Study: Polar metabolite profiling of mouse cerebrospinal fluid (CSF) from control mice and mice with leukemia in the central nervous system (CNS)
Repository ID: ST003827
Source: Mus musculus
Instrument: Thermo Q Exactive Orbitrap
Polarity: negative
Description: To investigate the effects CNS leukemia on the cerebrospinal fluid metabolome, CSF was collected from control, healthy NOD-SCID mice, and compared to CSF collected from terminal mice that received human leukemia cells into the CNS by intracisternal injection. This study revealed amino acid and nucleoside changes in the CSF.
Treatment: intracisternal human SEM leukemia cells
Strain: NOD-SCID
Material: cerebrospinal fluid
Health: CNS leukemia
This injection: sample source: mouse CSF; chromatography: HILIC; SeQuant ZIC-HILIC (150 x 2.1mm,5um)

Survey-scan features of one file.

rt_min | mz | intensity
8.83 | 276.988 | 2.0e6
8.83 | 364.992 | 1.9e6
8.83 | 350.976 | 1.6e6
8.83 | 333.064 | 1.5e6
8.83 | 277.038 | 1.4e6
8.83 | 216.993 | 1.3e6
8.83 | 249.042 | 1.3e6
8.83 | 426.938 | 1.3e6
8.83 | 335.073 | 1.0e6
8.83 | 485.079 | 8.1e5
8.83 | 366.971 | 5.2e5
8.86 | 118.051 | 4.4e6
8.86 | 214.997 | 3.3e6
8.86 | 220.046 | 2.4e6
8.86 | 132.868 | 1.9e6
8.86 | 218.033 | 1.8e6
8.86 | 339.047 | 1.1e6
8.86 | 222.992 | 1.1e6
8.86 | 287.029 | 7.8e5
8.86 | 352.973 | 6.0e5
8.86 | 360.039 | 5.3e5
8.86 | 229.959 | 5.0e5
8.86 | 315.017 | 4.2e5
8.88 | 333.028 | 1.1e6
8.88 | 403.053 | 8.2e5
8.88 | 360.026 | 4.0e5
8.88 | 144.969 | 4.0e6
8.88 | 135.036 | 2.5e6
8.88 | 154.062 | 2.1e6
8.88 | 154.993 | 2.0e6
8.88 | 378.037 | 2.0e6
8.88 | 361.023 | 1.8e6
8.88 | 500.126 | 1.7e6
8.88 | 355.052 | 1.3e6
8.88 | 437.076 | 1.2e6
8.88 | 307.056 | 1.1e6
8.88 | 429.090 | 1.1e6
8.88 | 515.089 | 8.9e5
8.88 | 233.030 | 8.5e5
8.88 | 423.060 | 7.5e5
8.88 | 107.024 | 7.5e5
8.88 | 493.065 | 7.3e5
8.88 | 412.074 | 6.7e5
8.88 | 349.023 | 6.6e5
8.88 | 421.063 | 6.3e5
8.88 | 298.057 | 6.1e5
8.88 | 91.700 | 5.8e5
8.88 | 228.052 | 4.7e5
8.88 | 420.059 | 4.3e5
8.88 | 301.057 | 4.2e5
8.88 | 377.018 | 4.0e5
8.90 | 323.043 | 3.2e6
8.90 | 423.090 | 2.0e6
8.90 | 319.048 | 1.3e6
8.91 | 371.048 | 4.3e6
8.91 | 201.041 | 3.2e6
8.91 | 145.023 | 3.1e6
8.91 | 196.025 | 2.5e6
8.91 | 275.041 | 2.4e6
8.91 | 163.074 | 1.6e6
8.91 | 184.025 | 1.5e6
8.91 | 283.023 | 1.4e6
8.91 | 130.062 | 1.4e6
8.91 | 350.042 | 1.2e6
8.91 | 395.064 | 1.0e6
8.91 | 275.013 | 8.8e5
8.91 | 274.057 | 7.9e5
8.91 | 364.069 | 7.8e5
8.91 | 322.047 | 7.4e5
8.91 | 354.076 | 6.4e5
8.91 | 410.084 | 5.7e5
8.91 | 366.038 | 5.0e5
8.91 | 318.052 | 4.5e5
8.91 | 239.020 | 4.4e5
8.91 | 332.032 | 4.4e5
8.91 | 347.043 | 4.0e5
8.91 | 292.075 | 4.0e5
8.94 | 185.004 | 4.3e6
8.94 | 367.033 | 1.1e6
8.94 | 134.988 | 1.0e6
8.94 | 408.084 | 8.9e5
8.94 | 344.008 | 6.2e5
8.94 | 393.080 | 6.2e5
8.94 | 360.095 | 6.0e5
8.94 | 123.062 | 5.6e5
8.94 | 306.084 | 5.4e5
8.94 | 501.109 | 4.4e5
8.94 | 394.081 | 4.3e5
8.94 | 337.021 | 4.3e5
8.94 | 483.097 | 4.0e5
8.96 | 235.065 | 9.4e5
8.96 | 236.078 | 6.2e5
8.96 | 84.009 | 2.1e6
8.96 | 168.013 | 1.8e6
8.96 | 391.089 | 1.7e6
8.96 | 359.047 | 1.6e6
8.96 | 343.052 | 1.1e6
8.96 | 255.992 | 8.8e5
8.96 | 368.089 | 8.6e5
8.96 | 419.084 | 8.3e5
8.96 | 165.099 | 7.4e5
8.96 | 361.078 | 7.0e5
8.96 | 295.067 | 6.8e5
8.96 | 263.022 | 6.8e5
8.96 | 72.993 | 6.1e5
8.96 | 275.093 | 5.3e5
8.96 | 313.033 | 4.6e5
8.96 | 290.052 | 4.5e5
8.96 | 399.025 | 4.0e5
8.98 | 439.149 | 1.5e6
8.98 | 232.066 | 8.7e5
8.98 | 273.073 | 8.3e5
8.98 | 372.051 | 6.5e5
8.99 | 357.068 | 4.2e6
8.99 | 345.068 | 3.9e6
8.99 | 331.073 | 2.9e6
8.99 | 409.080 | 2.9e6
8.99 | 164.984 | 2.0e6
8.99 | 197.022 | 1.7e6
8.99 | 341.037 | 1.4e6
8.99 | 302.052 | 1.1e6
8.99 | 233.067 | 1.0e6
8.99 | 325.998 | 8.3e5
8.99 | 170.046 | 7.4e5
8.99 | 397.111 | 7.4e5
8.99 | 188.020 | 6.5e5
8.99 | 224.996 | 6.3e5
8.99 | 403.089 | 6.0e5
8.99 | 319.078 | 5.6e5
8.99 | 292.087 | 5.0e5
8.99 | 351.057 | 4.9e5
8.99 | 349.040 | 4.6e5
8.99 | 349.059 | 4.3e5
8.99 | 333.019 | 4.3e5
8.99 | 272.089 | 4.2e5
8.99 | 299.042 | 4.2e5
9.01 | 287.041 | 3.9e6
9.02 | 353.072 | 2.5e6
9.02 | 327.058 | 2.2e6
9.02 | 329.073 | 2.1e6
9.02 | 222.999 | 1.4e6
9.02 | 223.046 | 1.2e6
9.02 | 155.035 | 1.1e6
9.02 | 215.056 | 9.9e5
9.02 | 232.046 | 5.6e5
9.02 | 315.094 | 5.5e5
9.02 | 184.010 | 5.3e5
9.02 | 318.083 | 4.1e5
9.03 | 342.082 | 1.0e6
9.04 | 373.045 | 3.7e6
9.04 | 355.035 | 2.8e6
9.04 | 165.031 | 2.3e6
9.04 | 165.096 | 1.8e6
9.04 | 320.063 | 1.5e6
9.04 | 82.954 | 8.3e5
9.04 | 396.025 | 7.8e5
9.04 | 457.084 | 7.7e5
9.04 | 338.099 | 7.3e5
9.04 | 334.059 | 6.7e5
9.04 | 205.036 | 5.9e5
9.04 | 183.030 | 5.4e5
9.04 | 363.094 | 5.4e5
9.04 | 417.068 | 5.2e5
9.06 | 451.022 | 9.1e5
9.06 | 535.096 | 6.8e5
9.06 | 321.094 | 4.2e5
9.07 | 375.058 | 4.8e6
9.07 | 165.049 | 4.4e6
9.07 | 369.085 | 3.4e6
9.07 | 291.072 | 3.1e6
9.07 | 343.042 | 3.0e6
9.07 | 467.086 | 2.5e6
9.07 | 262.057 | 2.2e6
9.07 | 393.068 | 2.1e6
9.07 | 249.025 | 1.4e6
9.07 | 369.014 | 1.1e6
9.07 | 497.096 | 1.1e6
9.07 | 347.063 | 1.0e6
9.07 | 245.078 | 8.4e5
9.07 | 369.047 | 7.8e5
9.07 | 246.062 | 7.7e5
9.07 | 229.959 | 7.6e5
9.07 | 284.041 | 7.0e5
9.07 | 84.770 | 7.0e5
9.07 | 294.083 | 6.9e5
9.07 | 95.014 | 6.7e5
9.07 | 288.045 | 6.6e5
9.07 | 315.036 | 6.4e5
9.07 | 180.023 | 6.1e5
9.07 | 276.073 | 5.8e5
9.07 | 381.104 | 5.7e5
9.07 | 261.025 | 5.5e5
9.07 | 392.065 | 5.4e5
9.07 | 253.057 | 5.0e5
9.07 | 181.014 | 4.2e5
9.07 | 267.072 | 4.1e5
9.07 | 271.057 | 4.1e5
9.07 | 256.047 | 4.0e5
9.09 | 483.116 | 5.1e5
9.09 | 435.079 | 4.8e6
9.09 | 351.094 | 3.2e6
9.09 | 263.041 | 2.5e6
9.09 | 367.070 | 2.4e6
9.09 | 193.036 | 2.3e6
9.09 | 411.096 | 2.1e6
9.09 | 381.085 | 2.0e6
9.09 | 352.094 | 1.9e6
9.09 | 289.057 | 1.4e6
9.09 | 309.916 | 1.3e6
9.09 | 280.068 | 1.1e6
9.09 | 377.073 | 1.1e6
9.09 | 206.031 | 1.1e6
9.09 | 164.985 | 9.8e5
9.09 | 466.088 | 9.7e5
9.09 | 269.014 | 8.6e5
9.09 | 371.030 | 8.0e5
9.09 | 421.080 | 8.0e5
9.09 | 197.996 | 7.3e5
9.09 | 343.033 | 7.2e5
9.09 | 169.062 | 7.2e5
9.09 | 339.036 | 7.0e5
9.09 | 137.025 | 6.9e5
9.09 | 322.047 | 6.6e5
9.09 | 451.090 | 6.6e5
9.09 | 100.012 | 6.3e5
9.09 | 509.096 | 5.7e5
9.09 | 134.989 | 5.4e5
9.09 | 406.100 | 5.4e5
9.09 | 383.064 | 5.3e5
9.09 | 104.035 | 5.2e5
9.09 | 393.104 | 5.1e5
9.09 | 376.089 | 4.9e5
9.09 | 277.944 | 4.8e5
9.09 | 387.024 | 4.6e5
9.09 | 455.051 | 4.5e5
9.09 | 230.067 | 4.3e5
9.09 | 523.112 | 4.3e5
9.09 | 327.036 | 4.3e5
9.09 | 527.044 | 4.2e5
9.11 | 438.095 | 2.8e6
9.11 | 428.030 | 1.2e6
9.11 | 366.073 | 6.5e5
9.12 | 161.046 | 3.2e6
9.12 | 380.065 | 7.7e5
9.12 | 263.022 | 7.6e5
9.12 | 281.031 | 7.1e5
9.12 | 426.938 | 5.7e5
9.12 | 321.064 | 5.4e5
9.12 | 280.057 | 4.8e5
9.12 | 261.073 | 4.6e5
9.12 | 315.094 | 4.3e5
9.12 | 248.078 | 4.2e5
9.15 | 142.015 | 2.7e6
9.15 | 246.034 | 1.9e6
9.15 | 221.031 | 9.9e5
9.15 | 453.070 | 7.5e5
9.15 | 222.062 | 6.5e5
9.15 | 549.091 | 6.3e5
9.15 | 181.072 | 4.7e5
9.15 | 465.105 | 4.4e5
9.15 | 382.089 | 4.0e5
9.17 | 321.083 | 4.2e6
9.17 | 377.054 | 1.3e6
9.17 | 453.106 | 7.2e5
9.17 | 143.035 | 3.3e6
9.17 | 418.068 | 1.4e6
9.17 | 385.042 | 1.2e6
9.17 | 293.069 | 1.0e6
9.17 | 328.068 | 9.8e5
9.17 | 282.062 | 9.2e5
9.17 | 391.053 | 8.9e5
9.17 | 278.057 | 8.4e5
9.17 | 202.036 | 7.4e5
9.17 | 391.069 | 6.5e5
9.17 | 394.070 | 6.3e5
9.17 | 198.041 | 6.1e5
9.17 | 325.059 | 5.7e5
9.17 | 397.080 | 5.2e5
9.17 | 481.101 | 5.0e5
9.17 | 185.046 | 4.4e5
9.17 | 214.036 | 4.1e5
9.20 | 155.001 | 4.6e6
9.20 | 153.031 | 2.2e6
9.20 | 140.035 | 2.2e6
9.20 | 135.025 | 1.6e6
9.20 | 131.035 | 1.3e6
9.20 | 158.046 | 1.2e6
9.20 | 260.041 | 7.0e5
9.20 | 365.073 | 4.4e5
9.20 | 172.025 | 4.1e5
9.20 | 247.035 | 4.0e5
9.22 | 407.064 | 1.1e6
9.23 | 379.033 | 3.5e6
9.23 | 379.070 | 2.5e6
9.23 | 465.070 | 2.5e6
9.23 | 437.075 | 2.5e6
9.23 | 357.047 | 2.0e6
9.23 | 417.049 | 1.9e6
9.23 | 389.054 | 1.6e6
9.23 | 305.033 | 1.6e6
9.23 | 165.020 | 1.0e6
9.23 | 257.982 | 1.0e6
9.23 | 112.040 | 8.8e5
9.23 | 181.062 | 8.4e5
9.23 | 173.046 | 8.3e5
9.23 | 378.074 | 6.7e5
9.23 | 363.057 | 6.6e5
9.23 | 304.037 | 6.4e5
9.23 | 433.044 | 6.2e5
9.23 | 444.048 | 6.0e5
9.23 | 416.053 | 4.5e5
9.23 | 190.072 | 4.4e5
9.23 | 186.041 | 4.3e5
9.23 | 325.126 | 4.3e5
9.25 | 163.061 | 9.7e5
9.25 | 197.977 | 9.0e5
9.25 | 202.072 | 7.9e5
9.25 | 87.045 | 6.0e5
9.25 | 133.041 | 4.4e5
9.28 | 264.073 | 4.7e6
9.28 | 383.048 | 4.2e6
9.28 | 127.051 | 3.8e6
9.28 | 445.044 | 2.6e6
9.28 | 390.037 | 2.0e6
9.28 | 277.038 | 1.5e6
9.28 | 353.993 | 1.4e6
9.28 | 115.040 | 8.0e5
9.28 | 464.073 | 7.4e5
9.28 | 378.037 | 6.6e5
9.28 | 146.059 | 6.1e5
9.28 | 372.051 | 4.6e5
9.30 | 395.064 | 1.1e6
9.30 | 425.004 | 6.1e5
9.31 | 125.024 | 3.2e6
9.31 | 362.042 | 1.9e6
9.31 | 130.051 | 8.3e5
9.31 | 191.029 | 8.2e5
9.31 | 123.009 | 5.3e5
9.31 | 111.020 | 5.0e5
9.31 | 191.027 | 4.8e5
9.31 | 390.049 | 4.8e5
9.31 | 417.061 | 4.6e5
9.31 | 380.037 | 4.3e5
9.33 | 342.062 | 6.0e5
9.33 | 130.999 | 1.8e6
9.33 | 160.062 | 1.6e6
9.33 | 142.051 | 1.3e6
9.33 | 125.002 | 7.2e5
9.33 | 153.991 | 5.7e5
9.33 | 156.030 | 5.5e5
9.33 | 145.051 | 5.0e5
9.33 | 288.073 | 4.7e5
9.33 | 338.017 | 4.4e5
9.33 | 200.986 | 4.1e5
9.36 | 341.073 | 1.1e6
9.36 | 113.036 | 8.1e5
9.36 | 139.051 | 8.0e5
9.36 | 191.011 | 8.0e5
9.36 | 168.030 | 7.9e5
9.36 | 429.049 | 6.6e5
9.36 | 151.994 | 5.3e5
9.36 | 194.046 | 4.8e5
9.36 | 164.057 | 4.3e5
9.36 | 350.063 | 4.0e5
9.39 | 319.048 | 2.1e6
9.39 | 355.052 | 1.9e6
9.39 | 300.040 | 1.8e6
9.39 | 112.052 | 1.6e6
9.39 | 135.025 | 1.2e6
9.39 | 449.075 | 1.2e6
9.39 | 82.030 | 1.1e6
9.39 | 120.038 | 1.0e6
9.39 | 393.080 | 8.9e5
9.39 | 348.063 | 8.7e5
9.39 | 197.996 | 8.0e5
9.39 | 297.026 | 7.0e5
9.39 | 163.052 | 6.8e5
9.39 | 131.046 | 6.7e5
9.39 | 271.004 | 6.5e5
9.39 | 387.038 | 6.5e5
9.39 | 125.036 | 4.9e5
9.39 | 255.051 | 4.7e5
9.39 | 289.037 | 4.5e5
9.40 | 349.060 | 3.5e6
9.40 | 345.028 | 9.1e5
9.40 | 346.047 | 4.6e5
9.41 | 339.058 | 4.3e6
9.41 | 135.056 | 4.1e6
9.41 | 175.017 | 2.5e6
9.41 | 350.976 | 2.5e6
9.41 | 374.042 | 2.4e6
9.41 | 152.989 | 1.9e6
9.41 | 175.031 | 1.9e6
9.41 | 347.043 | 1.8e6
9.41 | 307.067 | 1.5e6
9.41 | 570.999 | 1.4e6
9.41 | 359.043 | 1.3e6
9.41 | 135.036 | 1.2e6
9.41 | 266.088 | 1.1e6
9.41 | 421.063 | 1.1e6
